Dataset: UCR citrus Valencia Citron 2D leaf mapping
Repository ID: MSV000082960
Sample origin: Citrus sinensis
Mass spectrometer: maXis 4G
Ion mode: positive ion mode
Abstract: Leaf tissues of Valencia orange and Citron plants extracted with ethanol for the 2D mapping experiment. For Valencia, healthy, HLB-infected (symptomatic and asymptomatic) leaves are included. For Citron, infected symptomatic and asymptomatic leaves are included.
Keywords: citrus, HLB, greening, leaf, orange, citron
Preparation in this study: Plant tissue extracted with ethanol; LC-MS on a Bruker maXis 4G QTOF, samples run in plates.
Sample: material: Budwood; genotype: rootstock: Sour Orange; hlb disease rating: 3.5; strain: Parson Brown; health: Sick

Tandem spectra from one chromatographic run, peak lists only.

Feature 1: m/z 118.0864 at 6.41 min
strong (>30%): 118.0843
medium (5-30%): 96.9906 106.5238 115.5285

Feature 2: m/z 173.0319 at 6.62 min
strong (>30%): 150.0130
medium (5-30%): 104.9015 132.0081 151.0142 157.0083 169.9634 170.0165
weak (<5%): 133.9983

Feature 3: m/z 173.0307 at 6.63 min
strong (>30%): 150.0142
medium (5-30%): 88.0139 130.0381 131.9295 132.0056 149.9383 161.0352 170.0403
weak (<5%): 126.9958 151.9464 158.0715

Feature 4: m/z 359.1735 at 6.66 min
strong (>30%): 359.1715
medium (5-30%): 131.0000 149.0112 156.0337 177.0589 179.0756 229.0893 263.0304 265.8963 309.8952 311.0575 311.8330 328.9595 355.2273

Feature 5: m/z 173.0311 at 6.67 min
strong (>30%): 150.0142
medium (5-30%): 104.0078 122.0200 131.0234 132.0026 146.9944 148.0160 149.9395 151.0252 156.9615 161.0378 168.0255 170.0442 173.0349

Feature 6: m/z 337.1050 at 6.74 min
strong (>30%): 337.1086
medium (5-30%): 98.9717 109.1014 234.1434 266.1548 278.9119 290.9152 297.0265 298.9261 305.0864 312.9219 322.8988 328.8830 330.9427

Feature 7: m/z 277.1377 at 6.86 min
strong (>30%): 277.1377
medium (5-30%): 134.9410 149.0175 156.0373 207.1184 217.0353 224.0864 229.9972 234.9471 241.1231 252.9670 253.0102 257.9712 275.0761

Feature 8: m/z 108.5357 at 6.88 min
strong (>30%): 87.0061 96.0126 105.0023
medium (5-30%): 86.9920

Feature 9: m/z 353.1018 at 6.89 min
strong (>30%): 353.1022
medium (5-30%): 80.9445 178.9991 236.0210 259.1050 264.8730 266.9531 292.0750 295.0856 299.0320 303.0548 333.1658 335.3362 349.0650

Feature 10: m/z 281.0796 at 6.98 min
strong (>30%): 281.0783
medium (5-30%): 81.0341 83.0148 109.0969 124.0742 144.9758 158.0315 184.0705 198.9672 211.9553 234.8988 248.1264 252.9366 269.0392

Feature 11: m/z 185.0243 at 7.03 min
strong (>30%): 133.9812 134.0363 161.0330 169.0621 170.0450 179.0445 182.0536
medium (5-30%): 129.0734 143.9882 161.9625 163.0065 174.0138 180.0243 180.0433

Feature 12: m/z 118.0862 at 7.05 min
strong (>30%): 118.0878
medium (5-30%): 115.0036

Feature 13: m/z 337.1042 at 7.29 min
strong (>30%): 337.1077
medium (5-30%): 178.0842 180.9878 183.1156 231.9425 241.0858 248.9379 285.0451 294.9308 310.0726 312.9138 312.9386 315.1094 326.9305

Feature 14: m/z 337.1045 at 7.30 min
strong (>30%): 337.1058
medium (5-30%): 166.0775 229.0834 235.1548 276.9060 294.9100 310.0999 310.9241 312.9243 313.9116 313.9409 314.9283
weak (<5%): 250.9186

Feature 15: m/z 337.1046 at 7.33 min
strong (>30%): 337.1030
medium (5-30%): 159.0344 258.9439 276.9097 290.9019 299.7651 308.9138 314.9744 319.0971 321.9057 324.8956 325.0667 335.0327 335.2136

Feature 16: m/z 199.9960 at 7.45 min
strong (>30%): 175.9742 176.9786 199.9977
medium (5-30%): 103.0370 116.9941 140.0101 158.9688 173.9544 176.0392 176.0766 176.9472 181.9893 185.0480 193.9849

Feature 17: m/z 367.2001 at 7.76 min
strong (>30%): 98.9804 124.9375 255.0745 367.1978
medium (5-30%): 115.0750 160.9248 272.0930 278.9138 294.8998 306.1455 321.0135 321.0807 323.2376 356.8961

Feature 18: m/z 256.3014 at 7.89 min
strong (>30%): 205.0574 217.0496 227.0718 229.0479 252.9508
medium (5-30%): 177.0627 190.7920 201.0551 203.0359 211.0960 216.9378 226.0595 234.9404 244.0711

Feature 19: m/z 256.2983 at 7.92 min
strong (>30%): 205.0498 227.0703 229.0488 244.0742 252.9514
medium (5-30%): 171.0061 174.0355 177.0588 185.1325 230.9319 231.0577 233.9347 234.9419 243.0649

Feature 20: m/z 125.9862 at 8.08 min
strong (>30%): 84.9591

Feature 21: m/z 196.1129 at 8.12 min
strong (>30%): 138.9546 161.0423 167.0210 170.0444 174.9742
medium (5-30%): 118.9814 133.0409 133.0974 149.0114 161.1443 179.0477 180.9668 182.0512 193.0602

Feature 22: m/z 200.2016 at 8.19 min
strong (>30%): 200.2047
medium (5-30%): 83.0868 84.0788 174.9812 175.9758 176.0155 176.9732 185.0444
weak (<5%): 195.0452

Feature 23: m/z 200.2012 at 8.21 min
strong (>30%): 200.2034
medium (5-30%): 111.1198 151.9772 158.0052 159.0795 159.9683 175.9743 176.9670 177.0455 177.9842 183.0486 188.9746 194.0569 194.9888

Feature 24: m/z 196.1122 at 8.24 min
strong (>30%): 135.0442 149.0129 167.0247 170.0442 174.9745 179.0471 182.0444 193.0563 196.1106
medium (5-30%): 110.1101 133.1037 152.0337 156.9669 161.0780

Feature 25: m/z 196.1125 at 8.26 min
strong (>30%): 149.0096 167.0229 170.0438 179.0472 193.0562 196.1138
medium (5-30%): 134.0360 143.0373 156.8874 156.9665 161.0358 170.2204 174.9717 182.0536

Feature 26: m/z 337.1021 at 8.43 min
strong (>30%): 337.1032
medium (5-30%): 151.1001 184.0407 194.8882 287.0661 292.9121 295.1060 308.9122 310.8645 318.9850 319.2791 326.6668 333.8968 335.2170

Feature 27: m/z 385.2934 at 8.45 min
strong (>30%): 385.2969
medium (5-30%): 133.0835 224.9924 234.9637 318.8688 322.0271 323.8521 326.8531 330.8480 331.3933 340.0471 348.9017 353.8661 379.0645

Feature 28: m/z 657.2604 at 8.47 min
strong (>30%): 597.2308 598.2395 657.2551
medium (5-30%): 337.1111 439.1492 442.1951 469.1898 481.1604 496.1770 569.2379 571.2474 597.1884 599.2420 654.3006

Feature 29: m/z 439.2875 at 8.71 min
strong (>30%): 127.0172 155.0101 183.0438 313.2776 314.2854 337.2036 421.2724
medium (5-30%): 81.0669 201.0543 319.2003 333.3951 338.2095 381.3519 393.2517

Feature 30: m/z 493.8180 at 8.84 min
strong (>30%): 493.8200
medium (5-30%): 310.2024 315.1970 366.7357
weak (<5%): 317.2044 320.2195 415.2448 423.2758 445.2452 446.8640 447.8168 461.4351 479.8166 480.3134

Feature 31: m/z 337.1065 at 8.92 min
strong (>30%): 337.1062
medium (5-30%): 164.9491 186.9722 189.0065 212.1393 248.1239 250.9064 263.8628 280.9333 298.2134 300.0847 307.0232 317.1759 331.2097

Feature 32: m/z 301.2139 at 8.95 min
strong (>30%): 301.2098
medium (5-30%): 175.0377 187.0405 189.0518 230.9262 231.1220 242.2198 256.9589 259.0945 267.0551 288.0956 292.0587
weak (<5%): 155.0344 262.8970

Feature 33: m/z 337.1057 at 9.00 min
strong (>30%): 337.1062
medium (5-30%): 142.9985 158.9314 187.0757 233.0042 263.9076 267.1554 275.8667 281.0864 310.8995 312.9153 317.9110 321.3757 331.2179

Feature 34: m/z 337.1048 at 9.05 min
strong (>30%): 337.1017
medium (5-30%): 140.0700 224.9382 266.9455 274.9193 277.0678 277.2179 297.9020 300.9413 305.0546 306.8989 312.1954 335.2429 335.3004

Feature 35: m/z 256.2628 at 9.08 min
strong (>30%): 189.0542 203.0771 205.0510 208.1192 217.0551 227.0706 229.0524 231.0979 234.9378 244.0715
medium (5-30%): 88.0729 192.9357 202.0241 221.9383

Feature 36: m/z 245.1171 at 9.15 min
strong (>30%): 221.1515 245.1142
medium (5-30%): 174.0704 187.0409 189.0572 203.0713 203.1347 204.1439 205.8602 212.1327 216.8151 230.9361 239.2324 243.1009

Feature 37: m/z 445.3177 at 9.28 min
strong (>30%): 241.2155
medium (5-30%): 187.0955 241.1829 242.2240 427.3124
weak (<5%): 95.0849 165.1680 229.0483 245.1448 288.1452 350.8852 426.9002 428.3138 432.9985

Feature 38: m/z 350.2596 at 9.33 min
strong (>30%): 350.2601
medium (5-30%): 85.1015 112.0289 131.0011 149.0129 223.0498 313.2069 313.2703 331.2202 332.2816
weak (<5%): 177.1232 231.1443 295.1880 331.2853

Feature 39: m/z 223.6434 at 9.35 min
strong (>30%): 149.0150 167.0237 212.1406
medium (5-30%): 95.0879 130.9973 182.9871 185.1201 186.0543 188.0076 194.1275 195.0407 201.9955 203.1282 222.1270

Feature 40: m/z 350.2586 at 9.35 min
strong (>30%): 350.2598
medium (5-30%): 112.0265 131.0077 167.0201 179.0878 239.2354 251.1434 300.9079 313.2039 313.2750 314.2750 316.1833 331.2827 332.2231

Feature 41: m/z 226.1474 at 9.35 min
strong (>30%): 131.0021 149.0130 167.0203 212.1365
medium (5-30%): 84.9586 99.9717 131.0461 143.9774 161.9648 175.0380 183.0815 203.1334 213.0539 213.1411

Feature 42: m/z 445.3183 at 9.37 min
strong (>30%): 241.2161
medium (5-30%): 187.1029 241.1470 242.2119 245.1398 259.2336 394.1763 413.7413 427.3085
weak (<5%): 95.0842 97.1054 111.0416 374.8193 411.1770

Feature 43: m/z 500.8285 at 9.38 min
strong (>30%): 500.8294
medium (5-30%): 317.2022 486.8370
weak (<5%): 133.0202 303.1947 342.1902 349.7994 374.2537 375.3517 378.7466 384.8799 430.2942 437.5044 487.3157

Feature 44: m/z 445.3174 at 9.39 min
strong (>30%): 241.2170
medium (5-30%): 101.0493 187.0921 215.0701 242.2212 245.1428 360.3959 390.0751 391.1095 396.7452 415.0351 415.2307 427.2880 428.3029

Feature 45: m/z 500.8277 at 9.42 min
strong (>30%): 500.8299
weak (<5%): 227.1205 238.0814 297.7017 310.1445 317.2053 318.3102 345.2349 373.7399 384.0623 444.2851 486.8289 487.3331 491.8128

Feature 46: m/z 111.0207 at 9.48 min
strong (>30%): 84.8945 88.0064 96.0087 97.0108 106.0144 106.0335 107.0130
medium (5-30%): 87.0043 88.0235 92.9456 100.0726 109.0183

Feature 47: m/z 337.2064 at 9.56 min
strong (>30%): 189.0001 337.2032
medium (5-30%): 120.0862 154.9978 157.0129 167.0203 168.9781 174.9881 222.9252 224.0302 226.0522 239.0645 258.8988 290.9065

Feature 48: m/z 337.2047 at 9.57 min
strong (>30%): 337.2021
medium (5-30%): 123.1169 171.0296 179.0324 207.0643 239.0970 250.1768 260.0869 269.1081 271.1229 285.0752 306.9239 308.1816 319.1909

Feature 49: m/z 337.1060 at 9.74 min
strong (>30%): 337.1047
medium (5-30%): 114.9790 135.1211 187.0219 197.0098 252.8344 305.0957 314.9363 315.9437 317.9067 320.9121 321.3814 329.8699 333.8981

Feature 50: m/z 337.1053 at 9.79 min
strong (>30%): 337.1032
medium (5-30%): 232.8605 254.0275 293.1747 308.1719 312.9036 315.1493 317.0752 320.3472 326.9228 328.8954 331.8672 335.2175

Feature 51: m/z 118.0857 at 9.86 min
strong (>30%): 118.0883
medium (5-30%): 76.9308 96.9989

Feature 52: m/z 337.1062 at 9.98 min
strong (>30%): 261.0663 335.1842 337.1039
medium (5-30%): 185.0105 203.0289 232.8570 241.2150 243.0565 262.0640 297.8613 299.8942 300.2784 313.2016 319.8929

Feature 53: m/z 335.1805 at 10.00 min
strong (>30%): 241.2159 261.0681 335.1786
medium (5-30%): 90.0620 111.0327 141.0171 203.0234 221.0365 222.0380 245.1442 295.9423 300.9489 306.1519 331.2190

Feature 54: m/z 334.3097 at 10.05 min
strong (>30%): 313.2043 331.2169 334.3138
medium (5-30%): 95.0702 97.0980 123.0854 149.1405 151.0965 159.0822 202.9731 205.2007 331.1841 331.7187 332.2162

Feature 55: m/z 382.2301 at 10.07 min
strong (>30%): 331.2185
medium (5-30%): 187.0733 215.0682 253.0894 293.0077 296.2021 300.9698 305.7621 313.2076 313.2513 332.2214 341.2070 360.4086 369.3782

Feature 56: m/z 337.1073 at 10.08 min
strong (>30%): 335.2249 337.1037
medium (5-30%): 97.1031 137.1358 241.2148 257.2407 295.2001 298.3358 304.2259 313.1764 318.2369 331.2189 332.2191 335.1723

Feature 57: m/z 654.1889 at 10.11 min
strong (>30%): 494.1557 594.1716 595.1706 654.1872
medium (5-30%): 450.8297 478.1216 492.0992 496.1504 506.1194 507.1169 523.1339 541.1854 596.1724 597.1765

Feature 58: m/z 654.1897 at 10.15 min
strong (>30%): 494.1547 594.1711 596.1688 654.1946
medium (5-30%): 436.7848 492.1083 493.1597 495.1003 495.1532 506.1005 508.1167 522.1340 594.2354 595.1812

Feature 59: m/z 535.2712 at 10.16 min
strong (>30%): 535.2742
medium (5-30%): 434.2528 447.2166 507.2672
weak (<5%): 184.9700 380.8616 419.2161 421.2373 433.2129 434.2024 435.2496 448.2480 463.2912 509.1621

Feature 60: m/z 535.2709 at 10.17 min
strong (>30%): 535.2734
medium (5-30%): 435.2639 448.2705
weak (<5%): 364.2073 390.8827 420.9134 426.9123 434.2132 434.2578 436.2503 447.2138 462.8280 507.2792 509.0417
